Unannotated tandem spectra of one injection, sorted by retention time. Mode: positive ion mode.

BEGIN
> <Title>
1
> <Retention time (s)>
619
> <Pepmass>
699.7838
m/z,intensidad [%]
117.085,85.3
175.126,76.6
381.219,99.3
389.235,76.8
391.214,76.3
409.246,100.0
447.274,86.5
468.278,90.3
526.318,75.1
565.326,77.0
END

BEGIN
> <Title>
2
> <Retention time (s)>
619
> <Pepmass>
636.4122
m/z,intensidad [%]
117.086,77.2
175.126,100.0
380.727,54.8
389.233,73.7
409.246,70.7
431.255,56.4
447.271,77.0
460.280,79.2
491.291,70.3
547.334,56.0
END

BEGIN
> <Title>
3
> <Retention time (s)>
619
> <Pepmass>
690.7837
m/z,intensidad [%]
117.085,44.4
157.117,46.2
175.126,59.4
380.226,44.4
389.232,73.7
438.767,54.1
446.264,54.6
447.272,100.0
621.387,83.4
679.427,45.2
END

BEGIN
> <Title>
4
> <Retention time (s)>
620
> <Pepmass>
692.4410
m/z,intensidad [%]
389.241,3.7
405.230,3.5
417.243,4.0
447.272,3.9
475.284,3.3
505.311,3.5
563.353,4.6
621.387,3.6
679.432,2.9
692.438,100.0
END

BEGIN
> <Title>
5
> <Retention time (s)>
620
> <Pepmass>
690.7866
m/z,intensidad [%]
115.071,51.6
117.087,55.5
388.229,57.8
389.235,82.2
405.228,53.4
417.248,52.1
446.266,68.7
447.273,91.2
475.287,59.7
505.315,100.0
END

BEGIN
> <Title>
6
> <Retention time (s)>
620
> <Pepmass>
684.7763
m/z,intensidad [%]
117.086,86.9
175.126,75.2
388.226,86.3
389.232,100.0
405.229,72.4
409.249,65.5
417.248,78.7
438.267,70.3
475.286,64.8
533.325,72.0
END

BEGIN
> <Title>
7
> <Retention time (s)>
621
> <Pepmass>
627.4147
m/z,intensidad [%]
115.072,67.1
117.086,63.4
186.118,47.1
380.228,47.8
389.235,100.0
438.269,76.2
447.274,83.1
505.313,81.3
563.353,76.7
621.389,61.8
END

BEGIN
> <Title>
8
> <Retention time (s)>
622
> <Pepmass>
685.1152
m/z,intensidad [%]
115.072,57.9
117.087,59.8
175.128,62.3
409.250,100.0
417.247,83.8
446.269,70.6
446.773,63.6
447.277,90.1
467.289,71.4
505.319,65.3
END

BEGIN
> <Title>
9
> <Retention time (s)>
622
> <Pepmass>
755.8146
m/z,intensidad [%]
117.085,4.1
175.127,3.5
375.222,3.1
388.222,3.4
439.265,3.2
497.301,4.4
570.349,4.5
707.443,4.6
753.484,3.5
755.815,100.0
END

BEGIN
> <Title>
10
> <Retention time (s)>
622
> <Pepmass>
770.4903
m/z,intensidad [%]
108.081,6.9
175.124,6.0
389.228,6.8
418.242,5.1
505.308,7.6
563.345,5.2
621.409,6.2
679.418,6.2
692.442,4.8
770.489,100.0
END

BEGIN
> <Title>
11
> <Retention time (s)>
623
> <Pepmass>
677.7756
m/z,intensidad [%]
117.086,3.1
389.241,3.4
419.252,3.3
424.260,3.6
447.282,2.9
453.282,3.0
482.302,2.9
505.321,2.3
621.404,3.2
677.775,100.0
END

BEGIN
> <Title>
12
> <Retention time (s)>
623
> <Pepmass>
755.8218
m/z,intensidad [%]
117.088,4.7
367.201,2.6
389.241,3.9
467.297,2.8
490.309,2.9
491.295,2.8
511.315,2.7
541.334,2.9
679.436,3.1
755.820,100.0
END

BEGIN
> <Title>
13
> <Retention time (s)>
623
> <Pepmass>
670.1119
m/z,intensidad [%]
117.088,93.4
389.241,100.0
395.242,70.8
409.256,82.1
419.251,90.0
424.265,77.2
447.280,94.2
453.280,85.1
453.779,78.5
482.300,90.4
END

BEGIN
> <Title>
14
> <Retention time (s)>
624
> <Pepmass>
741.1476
m/z,intensidad [%]
108.082,3.7
115.073,3.0
117.087,2.9
175.128,3.3
186.120,2.9
417.250,2.7
432.259,2.9
505.324,3.4
511.320,2.8
741.146,100.0
END

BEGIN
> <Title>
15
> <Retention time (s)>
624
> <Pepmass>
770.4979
m/z,intensidad [%]
144.074,4.9
195.106,5.2
418.248,5.8
431.763,4.2
447.274,6.1
496.821,5.0
505.313,7.6
692.457,4.9
726.468,4.8
770.500,100.0
END

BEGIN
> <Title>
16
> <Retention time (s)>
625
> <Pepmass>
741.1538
m/z,intensidad [%]
117.089,2.7
233.170,2.6
403.243,2.8
432.266,3.0
461.285,2.3
577.358,2.4
593.380,2.1
692.451,2.2
737.493,2.5
741.153,100.0
END

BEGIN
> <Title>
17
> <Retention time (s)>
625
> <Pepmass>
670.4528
m/z,intensidad [%]
117.089,100.0
175.128,66.2
389.246,85.4
409.257,62.5
419.255,68.0
424.260,65.3
438.282,68.3
453.285,98.5
477.291,65.8
505.325,63.5
END

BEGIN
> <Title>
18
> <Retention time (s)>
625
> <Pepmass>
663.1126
m/z,intensidad [%]
108.083,5.2
117.089,7.9
375.229,5.1
389.247,5.7
409.261,4.7
433.271,5.0
447.283,4.8
491.311,4.7
505.327,5.6
663.104,100.0
END

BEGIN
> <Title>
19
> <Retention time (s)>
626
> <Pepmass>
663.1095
m/z,intensidad [%]
117.089,6.8
175.132,4.6
375.230,5.4
438.285,4.3
447.288,5.9
460.291,4.2
505.324,4.2
563.365,4.8
621.413,4.1
663.107,100.0
END

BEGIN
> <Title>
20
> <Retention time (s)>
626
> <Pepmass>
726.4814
m/z,intensidad [%]
99.078,4.1
108.085,3.3
333.185,3.4
395.246,3.1
431.772,3.4
447.286,3.0
460.289,3.0
677.788,2.9
678.122,3.4
726.481,100.0
END

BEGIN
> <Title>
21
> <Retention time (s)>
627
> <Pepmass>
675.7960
m/z,intensidad [%]
117.089,47.7
366.225,44.9
389.249,56.5
424.269,47.9
447.287,100.0
453.286,85.8
460.293,47.0
505.331,49.6
621.410,46.5
651.418,58.9
END

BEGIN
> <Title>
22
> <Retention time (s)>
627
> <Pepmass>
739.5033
m/z,intensidad [%]
99.078,57.0
117.089,87.3
389.245,57.6
409.265,65.4
447.290,76.2
490.302,92.8
505.325,100.0
548.345,80.0
563.365,59.7
736.478,81.2
END

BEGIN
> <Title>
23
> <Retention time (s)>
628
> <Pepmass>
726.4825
m/z,intensidad [%]
117.089,3.1
389.246,2.5
410.256,2.4
417.259,2.6
439.273,2.4
447.288,3.9
468.294,2.5
497.311,3.1
584.375,2.8
726.482,100.0
END

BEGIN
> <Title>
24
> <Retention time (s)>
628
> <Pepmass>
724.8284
m/z,intensidad [%]
175.129,91.5
380.239,64.6
439.276,83.5
439.773,70.9
447.286,100.0
497.316,90.6
540.340,64.9
621.411,74.4
678.112,76.5
679.456,70.1
END

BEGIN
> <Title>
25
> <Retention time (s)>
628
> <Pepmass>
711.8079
m/z,intensidad [%]
157.117,3.3
175.133,4.1
380.240,3.2
389.248,3.4
405.245,3.1
431.281,3.2
446.285,3.9
504.320,4.6
505.334,3.3
711.806,100.0
END

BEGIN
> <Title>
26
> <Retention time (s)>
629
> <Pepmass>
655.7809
m/z,intensidad [%]
157.120,76.4
375.232,72.5
380.242,70.4
389.247,73.8
409.261,84.3
431.276,100.0
447.285,74.4
467.302,98.8
491.314,74.8
505.324,67.0
END

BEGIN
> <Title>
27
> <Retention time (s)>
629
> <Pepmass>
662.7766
m/z,intensidad [%]
373.237,2.4
409.265,2.9
433.271,3.7
447.290,4.4
460.295,3.5
489.314,2.7
525.343,2.7
563.367,3.2
621.413,2.5
662.776,100.0
END

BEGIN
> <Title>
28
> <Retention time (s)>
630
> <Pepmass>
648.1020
m/z,intensidad [%]
108.083,5.1
233.172,4.7
389.246,5.7
409.263,5.8
447.288,9.3
467.301,6.9
505.332,6.0
563.371,4.7
621.414,4.8
648.100,100.0
END

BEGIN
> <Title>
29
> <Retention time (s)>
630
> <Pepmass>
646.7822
m/z,intensidad [%]
371.237,56.9
389.249,72.5
409.262,69.3
438.286,60.7
447.290,100.0
467.305,58.5
496.324,58.1
505.332,54.4
563.370,56.6
621.414,88.4
END

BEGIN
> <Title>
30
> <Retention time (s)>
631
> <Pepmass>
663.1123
m/z,intensidad [%]
313.196,2.0
373.234,2.2
433.276,2.0
447.289,3.2
467.302,2.1
489.318,2.5
505.334,2.4
563.371,2.0
621.410,2.3
663.112,100.0
END

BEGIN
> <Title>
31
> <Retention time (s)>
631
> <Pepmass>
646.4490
m/z,intensidad [%]
313.195,44.0
351.223,40.0
389.250,50.0
409.264,59.8
438.282,49.3
447.288,100.0
496.324,38.9
505.330,54.8
563.375,75.9
621.409,51.0
END

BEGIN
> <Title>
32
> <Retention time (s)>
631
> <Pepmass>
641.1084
m/z,intensidad [%]
117.090,96.5
313.197,64.3
351.219,57.4
389.248,97.8
409.263,96.3
409.765,78.9
438.282,98.8
447.291,100.0
467.305,83.9
505.332,60.0
END

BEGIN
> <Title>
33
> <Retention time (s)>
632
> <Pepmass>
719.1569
m/z,intensidad [%]
381.228,70.1
409.261,68.1
438.286,72.9
468.298,88.7
497.325,63.6
525.345,64.4
563.374,67.2
662.774,91.0
663.111,100.0
663.446,83.9
END

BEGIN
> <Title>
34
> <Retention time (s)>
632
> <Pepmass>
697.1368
m/z,intensidad [%]
157.120,4.1
233.171,3.8
447.290,4.9
477.296,3.5
487.326,3.6
505.332,6.0
511.326,3.7
563.375,3.5
679.453,4.4
697.133,100.0
END

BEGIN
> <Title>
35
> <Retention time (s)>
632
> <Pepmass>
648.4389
m/z,intensidad [%]
117.089,3.4
380.242,4.3
389.248,4.7
409.266,4.3
438.285,3.3
447.291,6.2
505.334,3.6
563.375,5.0
621.413,3.6
648.438,100.0
END

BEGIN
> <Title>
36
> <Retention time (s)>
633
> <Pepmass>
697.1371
m/z,intensidad [%]
117.091,3.5
175.133,3.2
389.258,3.4
409.265,3.2
424.267,3.6
447.290,4.7
453.295,3.2
648.774,3.5
679.460,3.1
697.138,100.0
END

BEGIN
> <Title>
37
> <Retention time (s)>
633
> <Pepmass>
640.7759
m/z,intensidad [%]
380.244,56.4
389.251,83.0
409.261,100.0
409.769,39.2
438.286,51.8
447.293,84.2
467.308,79.1
496.326,43.7
505.331,77.2
525.348,40.6
END

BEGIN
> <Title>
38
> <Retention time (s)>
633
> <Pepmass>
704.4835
m/z,intensidad [%]
117.090,94.4
389.246,69.5
446.281,60.4
447.290,100.0
467.304,65.1
504.323,80.2
505.332,77.5
579.367,60.9
648.106,77.5
648.771,75.8
END

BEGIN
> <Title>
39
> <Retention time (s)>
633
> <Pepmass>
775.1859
m/z,intensidad [%]
410.260,5.5
433.280,5.9
507.319,5.8
679.466,5.8
697.139,8.2
697.795,5.3
726.154,5.4
726.482,7.3
726.818,5.6
775.185,100.0
END

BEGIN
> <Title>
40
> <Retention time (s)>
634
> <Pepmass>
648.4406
m/z,intensidad [%]
380.245,2.4
389.250,4.8
409.265,3.0
438.286,3.9
447.292,7.1
467.309,3.8
505.333,4.5
621.419,3.5
645.674,2.3
648.441,100.0
END

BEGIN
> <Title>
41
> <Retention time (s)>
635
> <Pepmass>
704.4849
m/z,intensidad [%]
194.120,37.4
389.248,49.3
417.266,51.2
417.764,42.9
446.283,49.2
447.292,37.9
505.336,42.9
648.104,100.0
648.435,62.8
648.773,43.9
END

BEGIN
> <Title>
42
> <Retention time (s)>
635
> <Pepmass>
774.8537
m/z,intensidad [%]
117.093,3.7
351.215,3.8
388.238,3.7
454.287,4.8
461.288,5.6
504.319,4.3
648.446,3.8
697.142,4.3
769.501,4.0
774.852,100.0
END

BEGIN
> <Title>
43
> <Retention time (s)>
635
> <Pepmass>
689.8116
m/z,intensidad [%]
117.090,81.4
389.252,82.6
395.249,87.8
409.263,82.3
419.262,97.3
424.270,88.1
447.292,78.7
477.302,98.1
511.333,87.6
648.105,100.0
END

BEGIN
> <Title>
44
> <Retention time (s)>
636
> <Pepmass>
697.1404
m/z,intensidad [%]
117.090,2.1
389.252,2.2
395.251,3.1
424.271,2.5
453.290,2.3
540.354,2.1
563.377,2.2
651.431,2.1
679.461,2.1
697.140,100.0
END

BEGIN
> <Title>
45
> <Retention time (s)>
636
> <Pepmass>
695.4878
m/z,intensidad [%]
361.221,80.0
380.246,88.3
389.253,70.2
409.267,90.8
424.270,78.3
447.294,100.0
467.308,69.0
621.423,77.1
648.103,64.5
679.455,85.0
END

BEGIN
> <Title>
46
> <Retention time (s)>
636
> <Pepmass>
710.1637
m/z,intensidad [%]
388.243,74.7
409.265,79.9
417.263,65.2
447.295,100.0
467.312,73.0
475.305,90.6
475.806,65.4
505.332,99.3
706.474,98.1
706.805,71.4
END

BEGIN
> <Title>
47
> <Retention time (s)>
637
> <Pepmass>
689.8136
m/z,intensidad [%]
175.134,67.6
186.124,71.8
419.263,100.0
424.271,91.6
447.292,90.0
453.288,78.5
453.791,80.2
482.313,72.2
496.329,68.7
511.838,70.0
END

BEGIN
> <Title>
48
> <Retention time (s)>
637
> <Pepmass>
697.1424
m/z,intensidad [%]
117.092,2.1
361.220,2.5
389.251,2.9
395.255,2.3
409.269,2.1
447.294,3.1
453.296,2.9
482.312,2.6
511.339,2.1
697.143,100.0
END

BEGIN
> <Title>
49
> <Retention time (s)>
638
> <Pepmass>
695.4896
m/z,intensidad [%]
389.251,74.6
424.276,56.2
438.286,67.5
447.294,68.7
453.298,66.6
482.315,100.0
648.442,64.9
679.463,57.5
693.206,58.4
693.460,56.2
END

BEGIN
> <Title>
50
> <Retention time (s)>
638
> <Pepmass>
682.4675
m/z,intensidad [%]
389.253,2.8
433.282,3.1
447.292,3.0
460.798,2.6
489.320,2.6
496.333,3.3
563.377,2.9
607.404,2.8
679.456,2.6
682.467,100.0
END

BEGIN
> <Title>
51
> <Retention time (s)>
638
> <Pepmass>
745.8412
m/z,intensidad [%]
99.080,4.5
409.267,2.9
433.280,3.5
447.295,3.8
496.845,2.6
505.333,2.7
679.460,3.0
697.139,2.7
697.472,5.2
745.841,100.0
END

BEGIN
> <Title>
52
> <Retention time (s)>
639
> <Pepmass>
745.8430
m/z,intensidad [%]
117.091,4.0
157.122,4.7
389.250,2.8
438.290,3.6
482.322,2.8
526.341,4.3
696.818,3.4
697.146,3.7
697.485,3.1
745.843,100.0
END

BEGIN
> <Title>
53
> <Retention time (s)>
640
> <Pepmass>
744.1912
m/z,intensidad [%]
117.091,46.4
409.269,56.8
460.301,44.8
468.304,55.0
526.343,68.8
696.812,64.4
697.145,100.0
697.478,69.0
739.493,50.2
740.830,49.0
END

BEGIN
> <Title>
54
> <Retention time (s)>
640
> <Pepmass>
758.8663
m/z,intensidad [%]
117.092,87.5
157.125,66.2
409.274,86.3
432.272,72.9
447.297,56.7
461.291,100.0
519.329,68.7
519.834,76.1
635.917,56.0
737.499,61.2
END

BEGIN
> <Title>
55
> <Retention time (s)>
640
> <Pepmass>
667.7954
m/z,intensidad [%]
175.135,4.9
389.252,8.5
409.270,6.0
438.289,5.2
447.296,5.1
467.311,5.4
505.338,5.0
554.375,4.1
621.418,4.9
667.795,100.0
END

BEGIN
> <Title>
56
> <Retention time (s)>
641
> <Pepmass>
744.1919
m/z,intensidad [%]
380.247,79.9
389.254,74.3
410.264,100.0
447.297,84.4
526.348,81.4
621.422,76.2
697.143,85.4
737.507,83.9
740.498,75.2
741.491,87.6
END

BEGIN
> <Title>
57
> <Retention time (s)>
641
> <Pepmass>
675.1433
m/z,intensidad [%]
117.093,55.1
351.730,47.6
373.239,78.7
380.246,55.6
402.767,46.0
431.290,57.8
433.283,48.0
438.287,67.3
460.305,100.0
489.324,45.8
END

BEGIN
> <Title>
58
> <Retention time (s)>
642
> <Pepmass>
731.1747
m/z,intensidad [%]
380.252,2.5
417.261,2.7
417.777,2.8
438.289,4.2
504.334,2.5
505.344,3.2
533.351,3.6
682.805,2.5
683.143,3.9
731.172,100.0
END

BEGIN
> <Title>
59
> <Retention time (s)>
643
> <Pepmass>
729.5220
m/z,intensidad [%]
409.269,44.2
417.265,49.4
431.282,43.8
446.295,49.9
447.297,50.4
505.341,48.7
682.141,86.4
682.471,100.0
682.807,45.5
683.140,54.0
END

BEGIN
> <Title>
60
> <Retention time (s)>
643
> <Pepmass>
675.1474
m/z,intensidad [%]
373.243,97.9
402.262,54.8
409.271,100.0
431.286,79.6
433.285,62.2
438.292,55.5
447.301,77.8
460.307,57.6
467.320,63.9
496.831,52.5
END

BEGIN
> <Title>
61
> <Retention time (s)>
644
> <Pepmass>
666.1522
m/z,intensidad [%]
351.234,44.2
380.254,52.9
389.260,57.0
409.276,62.0
438.298,60.1
447.304,76.3
496.342,51.4
505.348,62.6
563.390,100.0
621.433,56.6
END

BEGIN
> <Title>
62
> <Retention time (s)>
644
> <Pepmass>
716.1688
m/z,intensidad [%]
395.265,5.8
424.280,6.2
505.348,5.9
563.385,5.9
667.468,8.3
667.800,15.5
668.137,6.2
668.467,7.7
668.806,6.1
716.169,100.0
END

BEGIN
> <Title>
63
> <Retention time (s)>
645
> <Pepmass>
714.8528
m/z,intensidad [%]
409.281,35.1
447.303,41.6
482.324,31.2
505.348,33.4
511.344,33.0
621.430,33.4
667.470,100.0
667.807,55.7
668.140,64.6
668.473,61.5
END

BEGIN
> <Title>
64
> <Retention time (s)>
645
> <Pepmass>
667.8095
m/z,intensidad [%]
351.237,2.9
380.256,2.5
389.262,3.2
409.279,2.3
438.300,4.2
447.307,4.0
505.351,3.5
563.395,3.2
621.439,3.2
667.809,100.0
END

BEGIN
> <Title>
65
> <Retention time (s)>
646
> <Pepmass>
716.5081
m/z,intensidad [%]
186.128,2.9
313.209,3.0
409.277,3.8
438.302,3.1
453.309,4.5
667.476,3.8
667.804,5.1
668.142,3.7
668.468,2.8
716.509,100.0
END

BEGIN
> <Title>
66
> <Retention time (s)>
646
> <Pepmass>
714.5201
m/z,intensidad [%]
389.264,25.2
424.289,28.5
447.310,43.9
482.833,26.8
667.474,54.5
667.806,100.0
668.144,60.2
668.811,23.6
709.494,23.6
711.835,25.3
END

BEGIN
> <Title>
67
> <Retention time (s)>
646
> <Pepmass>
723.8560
m/z,intensidad [%]
359.236,29.1
389.264,26.6
417.277,51.7
446.302,28.5
475.322,31.0
496.846,27.3
667.476,96.7
667.811,100.0
668.142,27.4
668.462,27.0
END

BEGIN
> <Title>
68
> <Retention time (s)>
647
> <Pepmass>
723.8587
m/z,intensidad [%]
117.097,35.4
175.139,27.1
380.260,25.0
409.279,27.9
446.302,35.1
475.321,29.6
505.352,27.2
667.474,60.4
667.808,100.0
668.145,79.6
END

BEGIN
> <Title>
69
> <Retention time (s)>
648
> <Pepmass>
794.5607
m/z,intensidad [%]
173.101,15.2
389.268,8.8
403.256,11.4
439.301,9.5
512.837,10.6
667.471,11.1
682.483,8.4
716.514,11.4
745.855,16.8
794.563,100.0
END

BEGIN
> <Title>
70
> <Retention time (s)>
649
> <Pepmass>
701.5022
m/z,intensidad [%]
115.079,5.3
291.232,4.1
380.261,3.9
438.307,5.3
460.317,4.5
467.340,4.8
607.427,4.7
679.481,4.1
697.094,4.8
701.501,100.0
END

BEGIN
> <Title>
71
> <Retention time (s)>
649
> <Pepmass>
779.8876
m/z,intensidad [%]
380.262,7.7
417.282,5.6
490.319,6.1
511.353,5.6
579.397,5.0
667.470,4.9
716.515,7.6
731.195,15.4
731.524,8.1
779.886,100.0
END

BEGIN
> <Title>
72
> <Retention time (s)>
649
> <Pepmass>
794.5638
m/z,intensidad [%]
175.140,6.8
331.223,7.4
402.268,7.8
409.269,9.8
512.333,6.9
541.869,6.9
716.174,7.2
716.858,6.8
730.848,6.7
794.562,100.0
END

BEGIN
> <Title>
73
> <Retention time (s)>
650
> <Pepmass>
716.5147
m/z,intensidad [%]
117.097,2.7
409.282,3.1
419.273,2.4
438.305,3.5
447.311,2.6
467.326,2.8
477.323,2.5
482.330,2.4
540.385,2.4
716.514,100.0
END

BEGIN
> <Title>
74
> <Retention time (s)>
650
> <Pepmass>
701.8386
m/z,intensidad [%]
233.184,3.5
375.254,4.3
380.268,4.5
409.279,2.9
438.807,3.5
460.316,3.5
467.324,3.2
563.395,3.7
679.487,4.3
701.838,100.0
END

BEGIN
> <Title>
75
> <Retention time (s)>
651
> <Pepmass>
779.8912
m/z,intensidad [%]
374.249,5.8
381.255,4.9
409.283,5.3
409.783,6.3
431.295,6.1
668.148,5.9
731.200,6.7
731.528,5.2
737.523,5.4
779.891,100.0
END

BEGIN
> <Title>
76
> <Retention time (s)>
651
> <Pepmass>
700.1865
m/z,intensidad [%]
157.110,61.4
351.236,55.3
409.283,59.1
447.311,73.5
491.338,68.3
563.399,65.8
607.425,69.9
621.436,100.0
665.470,68.0
696.822,64.8
END

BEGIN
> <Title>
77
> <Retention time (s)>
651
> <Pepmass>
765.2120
m/z,intensidad [%]
321.208,4.9
395.269,4.8
410.271,4.7
467.332,5.6
667.807,5.1
716.181,9.5
716.517,8.5
716.859,11.2
717.190,5.2
765.215,100.0
END

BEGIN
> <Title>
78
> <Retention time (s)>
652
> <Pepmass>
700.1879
m/z,intensidad [%]
117.097,75.1
380.262,74.0
402.275,81.1
433.294,100.0
447.315,75.3
496.844,87.5
518.359,89.5
621.444,84.5
665.472,75.6
679.489,96.8
END

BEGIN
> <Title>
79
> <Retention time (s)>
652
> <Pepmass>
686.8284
m/z,intensidad [%]
117.096,5.6
186.134,4.6
389.268,5.4
409.286,6.3
438.307,5.6
621.440,5.9
667.483,7.0
668.158,5.7
679.490,5.0
686.828,100.0
END

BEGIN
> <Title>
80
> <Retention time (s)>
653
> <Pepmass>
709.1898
m/z,intensidad [%]
366.240,83.6
395.267,75.5
438.809,70.1
482.337,73.4
491.331,73.9
667.481,80.6
686.825,65.8
687.491,100.0
706.843,87.8
707.510,71.3
END

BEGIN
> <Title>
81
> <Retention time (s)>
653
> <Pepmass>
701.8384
m/z,intensidad [%]
117.097,2.8
402.274,2.6
433.295,2.5
438.307,3.1
447.310,2.7
460.316,2.5
467.327,2.8
505.354,2.4
563.398,2.7
701.839,100.0
END

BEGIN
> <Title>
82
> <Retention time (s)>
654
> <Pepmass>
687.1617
m/z,intensidad [%]
117.095,4.4
342.227,5.5
438.809,3.7
447.309,7.1
505.352,4.2
525.371,4.3
621.443,3.8
667.811,5.1
685.474,4.1
687.162,100.0
END

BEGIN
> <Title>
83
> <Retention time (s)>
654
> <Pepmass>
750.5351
m/z,intensidad [%]
215.149,3.5
446.300,5.4
447.307,3.7
460.318,4.2
475.325,8.0
701.502,4.2
701.840,7.4
702.174,8.4
702.498,6.1
750.538,100.0
END

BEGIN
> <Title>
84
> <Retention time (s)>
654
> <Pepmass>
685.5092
m/z,intensidad [%]
409.281,78.2
409.785,50.4
438.304,65.6
447.311,100.0
467.328,54.7
496.345,54.7
505.352,69.9
621.440,61.3
679.488,97.2
682.492,54.1
END

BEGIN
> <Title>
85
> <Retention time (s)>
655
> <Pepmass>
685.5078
m/z,intensidad [%]
186.132,71.0
380.262,69.3
409.282,87.5
438.299,90.5
447.309,93.7
467.324,74.5
496.348,78.5
505.351,71.9
563.396,100.0
679.490,92.3
END

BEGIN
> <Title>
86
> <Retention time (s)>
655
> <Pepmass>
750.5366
m/z,intensidad [%]
446.295,4.0
447.314,5.4
562.393,3.7
637.435,4.0
701.497,5.1
701.829,6.8
702.180,7.8
702.508,7.9
737.535,3.7
750.537,100.0
END

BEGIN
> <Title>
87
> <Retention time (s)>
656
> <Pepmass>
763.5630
m/z,intensidad [%]
381.248,87.1
438.295,62.5
439.294,61.0
467.323,64.0
605.415,66.6
613.421,63.6
716.185,86.8
716.835,100.0
739.514,66.9
760.526,86.0
END

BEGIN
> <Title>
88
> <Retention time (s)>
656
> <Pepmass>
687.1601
m/z,intensidad [%]
389.263,5.0
409.283,3.1
438.306,4.3
447.309,4.1
467.327,3.3
496.347,3.7
505.352,3.2
563.399,3.3
679.483,4.1
687.161,100.0
END

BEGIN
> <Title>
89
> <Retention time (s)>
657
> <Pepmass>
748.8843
m/z,intensidad [%]
388.256,66.7
475.319,55.5
489.336,40.5
504.344,42.3
563.394,44.8
701.502,86.4
701.831,100.0
702.166,80.8
702.498,63.1
737.533,37.6
END

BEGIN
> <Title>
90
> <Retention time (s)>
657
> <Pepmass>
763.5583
m/z,intensidad [%]
186.128,85.2
381.251,86.4
439.293,72.8
467.320,74.3
496.342,70.0
505.352,100.0
526.364,83.3
621.441,72.8
642.437,70.8
686.823,71.6
END

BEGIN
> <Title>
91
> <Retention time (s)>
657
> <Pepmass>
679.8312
m/z,intensidad [%]
117.095,60.3
175.138,42.4
351.236,59.5
380.256,100.0
389.269,60.0
409.284,50.8
438.300,65.8
467.326,68.5
467.825,46.4
496.348,67.8
END

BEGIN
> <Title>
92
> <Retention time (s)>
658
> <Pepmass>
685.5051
m/z,intensidad [%]
380.255,58.9
389.262,73.8
409.280,99.2
438.301,100.0
447.307,88.7
467.322,73.8
505.351,60.0
563.394,54.5
621.440,58.8
679.484,86.3
END

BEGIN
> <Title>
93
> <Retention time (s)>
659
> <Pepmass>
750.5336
m/z,intensidad [%]
351.233,3.4
409.280,4.4
438.304,3.7
446.296,4.3
475.323,3.5
504.340,2.7
563.395,4.5
701.492,3.3
702.169,3.6
750.533,100.0
END

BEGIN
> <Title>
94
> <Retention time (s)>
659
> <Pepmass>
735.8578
m/z,intensidad [%]
175.137,4.4
395.270,4.3
424.289,4.8
496.339,4.8
540.364,4.2
686.820,12.7
687.154,10.8
687.488,15.0
687.830,6.0
735.857,100.0
END

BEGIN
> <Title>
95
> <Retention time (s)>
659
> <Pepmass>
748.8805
m/z,intensidad [%]
175.137,65.0
359.232,61.0
447.308,61.5
496.843,100.0
505.351,66.4
533.359,66.7
701.498,96.7
701.831,97.0
702.168,65.9
737.520,69.9
END

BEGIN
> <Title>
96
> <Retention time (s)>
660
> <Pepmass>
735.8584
m/z,intensidad [%]
186.132,3.9
389.264,4.2
395.263,4.5
409.284,4.3
424.284,4.2
447.314,4.3
686.828,8.5
687.161,6.7
687.488,9.3
735.860,100.0
END

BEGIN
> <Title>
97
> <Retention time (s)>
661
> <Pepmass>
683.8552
m/z,intensidad [%]
380.260,59.8
389.262,82.4
409.280,81.1
438.301,68.2
447.307,100.0
467.326,86.9
467.825,49.4
505.354,81.1
563.396,54.2
679.484,68.6
END

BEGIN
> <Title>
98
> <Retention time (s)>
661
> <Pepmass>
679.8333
m/z,intensidad [%]
351.235,73.9
389.265,90.3
409.282,64.2
438.302,83.1
447.307,74.3
467.325,99.1
496.348,100.0
525.366,62.2
554.889,58.8
563.397,57.7
END

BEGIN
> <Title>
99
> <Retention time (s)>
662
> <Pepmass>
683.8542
m/z,intensidad [%]
117.095,51.7
380.259,66.9
409.280,100.0
438.302,79.3
447.309,84.9
467.325,61.4
505.353,46.8
563.397,49.3
621.442,52.8
679.483,63.8
END

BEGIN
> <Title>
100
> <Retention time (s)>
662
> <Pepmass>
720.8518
m/z,intensidad [%]
108.090,8.8
431.303,6.3
447.314,7.6
491.333,6.3
496.341,7.8
525.371,8.1
603.924,6.2
605.925,6.4
701.506,9.0
720.847,100.0
END

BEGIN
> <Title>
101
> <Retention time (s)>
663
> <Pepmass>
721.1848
m/z,intensidad [%]
115.080,7.0
313.209,6.1
402.270,6.6
409.273,8.3
431.294,6.7
438.305,6.3
547.399,6.2
701.507,7.5
701.850,6.5
721.186,100.0
END

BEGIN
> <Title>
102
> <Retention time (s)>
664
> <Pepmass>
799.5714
m/z,intensidad [%]
432.281,9.2
460.822,10.8
461.806,13.9
548.377,11.2
686.827,23.3
687.157,12.0
687.523,14.4
735.519,17.9
751.544,10.7
799.569,100.0
END

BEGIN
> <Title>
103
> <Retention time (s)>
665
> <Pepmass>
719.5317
m/z,intensidad [%]
380.259,100.0
409.286,96.0
431.795,88.0
460.316,93.8
467.325,85.4
467.826,95.1
491.338,93.4
518.358,96.5
621.433,86.7
716.527,94.2
END

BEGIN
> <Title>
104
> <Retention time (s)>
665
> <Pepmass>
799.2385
m/z,intensidad [%]
375.242,8.8
410.268,10.1
461.310,11.7
490.840,12.7
577.902,12.7
606.417,11.2
686.819,9.6
687.170,12.5
750.206,17.0
799.236,100.0
END

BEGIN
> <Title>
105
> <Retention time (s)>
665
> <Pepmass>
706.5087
m/z,intensidad [%]
409.783,6.5
438.306,11.0
447.310,6.0
525.366,7.8
563.394,9.0
679.480,6.2
686.823,7.9
687.160,13.2
687.490,11.1
706.507,100.0
END

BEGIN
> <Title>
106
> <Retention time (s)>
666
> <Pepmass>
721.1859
m/z,intensidad [%]
373.254,2.4
402.274,5.6
431.794,2.4
460.316,4.3
467.325,3.0
491.336,3.1
518.361,2.8
665.469,2.6
679.489,2.4
721.188,100.0
END

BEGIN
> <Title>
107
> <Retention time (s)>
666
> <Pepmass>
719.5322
m/z,intensidad [%]
117.096,90.6
186.130,63.2
402.274,61.2
438.304,72.6
447.310,63.4
460.317,100.0
467.328,61.9
489.344,77.4
496.349,68.8
547.382,59.9
END

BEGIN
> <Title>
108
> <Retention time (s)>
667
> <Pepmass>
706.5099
m/z,intensidad [%]
409.285,6.3
438.299,6.9
447.313,7.2
496.850,8.8
505.355,10.5
563.396,8.0
679.484,7.2
686.821,10.8
687.160,7.9
706.510,100.0
END

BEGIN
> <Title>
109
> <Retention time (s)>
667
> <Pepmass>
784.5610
m/z,intensidad [%]
429.299,6.4
438.806,6.1
504.345,7.4
726.177,6.7
735.528,10.1
735.865,14.0
736.202,11.1
736.530,12.0
737.533,7.2
784.562,100.0
END

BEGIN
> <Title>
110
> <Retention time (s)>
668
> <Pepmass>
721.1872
m/z,intensidad [%]
389.265,2.6
402.275,3.9
409.280,4.1
431.297,4.1
431.798,2.6
505.354,3.2
525.877,2.9
554.393,3.5
679.487,2.7
721.188,100.0
END

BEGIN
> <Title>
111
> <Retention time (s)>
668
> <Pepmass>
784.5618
m/z,intensidad [%]
381.257,4.8
389.270,5.4
417.279,6.0
526.362,5.5
622.452,4.8
720.851,9.6
735.862,14.0
737.525,5.1
737.532,6.0
784.562,100.0
END

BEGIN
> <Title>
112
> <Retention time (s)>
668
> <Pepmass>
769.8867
m/z,intensidad [%]
380.258,7.7
446.814,6.7
628.451,7.0
706.162,10.3
720.855,13.0
721.181,19.3
721.516,15.9
721.850,12.6
767.527,6.7
769.883,100.0
END

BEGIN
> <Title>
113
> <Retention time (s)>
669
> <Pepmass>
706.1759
m/z,intensidad [%]
331.218,4.5
380.259,4.7
389.265,3.9
409.282,5.6
438.302,4.2
447.308,5.5
467.326,4.3
563.399,3.7
679.484,3.8
706.176,100.0
END

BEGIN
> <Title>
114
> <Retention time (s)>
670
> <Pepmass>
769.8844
m/z,intensidad [%]
380.257,6.7
446.807,4.3
496.339,4.3
679.489,4.7
720.859,9.0
721.189,8.0
721.525,8.8
721.855,5.3
721.863,5.1
769.885,100.0
END

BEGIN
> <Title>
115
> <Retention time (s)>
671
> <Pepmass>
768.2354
m/z,intensidad [%]
373.247,31.3
380.258,31.1
417.282,30.0
720.850,83.4
721.185,100.0
721.520,56.8
721.854,33.1
764.889,32.9
765.215,31.1
765.260,33.3
END

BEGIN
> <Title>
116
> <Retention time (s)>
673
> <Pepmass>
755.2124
m/z,intensidad [%]
172.119,7.2
361.231,5.4
453.304,5.4
482.327,5.3
540.380,5.6
706.175,22.0
706.512,15.3
706.841,18.0
707.184,21.4
755.210,100.0
END

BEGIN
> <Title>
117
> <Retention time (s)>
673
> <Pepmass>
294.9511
m/z,intensidad [%]
74.941,11.4
115.968,100.0
116.975,10.8
117.964,22.0
119.960,15.1
130.081,10.5
133.983,10.5
151.954,11.2
229.961,13.0
248.032,10.6
END

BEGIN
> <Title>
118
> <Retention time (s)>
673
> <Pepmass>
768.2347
m/z,intensidad [%]
157.107,44.2
424.282,63.4
438.310,46.7
446.300,47.7
525.370,49.5
562.387,47.5
706.175,42.4
720.856,99.0
721.187,100.0
721.524,65.9
END

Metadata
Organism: Mus musculus
Mass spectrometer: maXis
Method: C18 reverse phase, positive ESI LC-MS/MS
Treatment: drinking water only (control)
Time: day after treatment: d13
Treatment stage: Post-treatment
Material: feces
